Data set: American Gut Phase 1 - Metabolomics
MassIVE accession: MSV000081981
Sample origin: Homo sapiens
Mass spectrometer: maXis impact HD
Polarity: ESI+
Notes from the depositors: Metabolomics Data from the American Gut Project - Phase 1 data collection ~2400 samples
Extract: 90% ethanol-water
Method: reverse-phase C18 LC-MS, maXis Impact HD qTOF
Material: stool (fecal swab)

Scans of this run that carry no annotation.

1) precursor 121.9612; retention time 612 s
103.959	70
121.965	999

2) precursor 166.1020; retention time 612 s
83.061	47
84.044	54
107.049	103
124.087	999
138.093	45
149.082	114
150.104	51

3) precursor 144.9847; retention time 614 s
121.966	999
131.962	218
144.982	258

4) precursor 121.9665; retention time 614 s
80.938	77
121.967	999

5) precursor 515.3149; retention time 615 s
80.944	462
87.978	407
89.058	388
172.116	407
242.919	407
319.051	518
349.048	370
365.103	351
366.098	555
448.981	610
457.339	388
464.983	370
489.341	610
494.478	296
512.491	999
513.365	388
513.474	518

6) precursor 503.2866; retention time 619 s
151.096	55
183.066	82
225.109	53
249.105	55
285.029	47
291.245	58
311.297	53
334.183	47
366.109	82
399.232	58
411.205	66
433.260	69
455.349	74
457.273	84
458.277	50
459.359	58
464.442	121
465.027	76
487.131	58
500.345	58
501.340	308
503.281	999

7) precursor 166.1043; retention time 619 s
84.044	176
121.972	90
123.057	81
124.087	999
148.084	93
149.085	153

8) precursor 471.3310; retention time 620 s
170.029	65
193.084	74
205.009	71
224.188	89
232.886	71
290.284	83
381.252	77
405.345	59
428.359	59
468.297	56
468.406	104
468.461	86
469.220	65
469.324	80
469.401	65
469.727	50
471.328	999

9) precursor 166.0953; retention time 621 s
85.033	50
123.077	58
124.087	999
150.066	41
166.099	914

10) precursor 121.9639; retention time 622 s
121.076	83
121.966	999
122.056	60
122.097	139

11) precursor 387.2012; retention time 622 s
184.888	76
233.195	61
311.218	54
318.997	66
341.195	51
343.262	76
343.977	49
369.720	54
385.198	56
385.255	159
387.200	999

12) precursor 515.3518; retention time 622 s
142.005	45
249.253	72
256.262	72
451.005	47
457.351	67
512.433	110
512.487	47
513.314	36
513.372	83
513.528	40
515.358	999

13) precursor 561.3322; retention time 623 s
183.139	46
309.339	64
444.300	50
457.350	40
515.318	122
519.264	62
547.467	40
558.445	46
559.378	999
559.524	178
561.326	857

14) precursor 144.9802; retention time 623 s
121.966	999
131.962	185
144.982	327

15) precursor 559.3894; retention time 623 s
87.039	531
89.047	484
97.065	312
101.071	468
125.069	343
125.079	422
157.128	359
243.087	343
271.228	343
311.196	515
311.317	577
365.183	343
383.015	406
397.292	359
515.324	796
517.355	328
519.259	390
541.476	375
556.370	437
556.532	999
557.356	718
557.592	468

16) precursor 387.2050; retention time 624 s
123.116	188
134.874	263
195.128	188
305.075	143
318.124	165
339.244	180
341.189	165
367.084	180
385.219	173
385.257	999

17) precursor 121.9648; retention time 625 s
81.049	45
98.953	27
105.068	28
121.966	999

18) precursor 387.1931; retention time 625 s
98.098	63
204.042	49
265.270	83
283.146	80
301.976	60
319.994	83
341.204	63
384.140	46
385.190	49
385.256	286
385.291	407
385.354	126
387.196	999

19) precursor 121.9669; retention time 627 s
121.967	999
122.070	45
122.096	138

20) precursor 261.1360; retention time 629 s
90.974	918
134.073	999
192.979	540
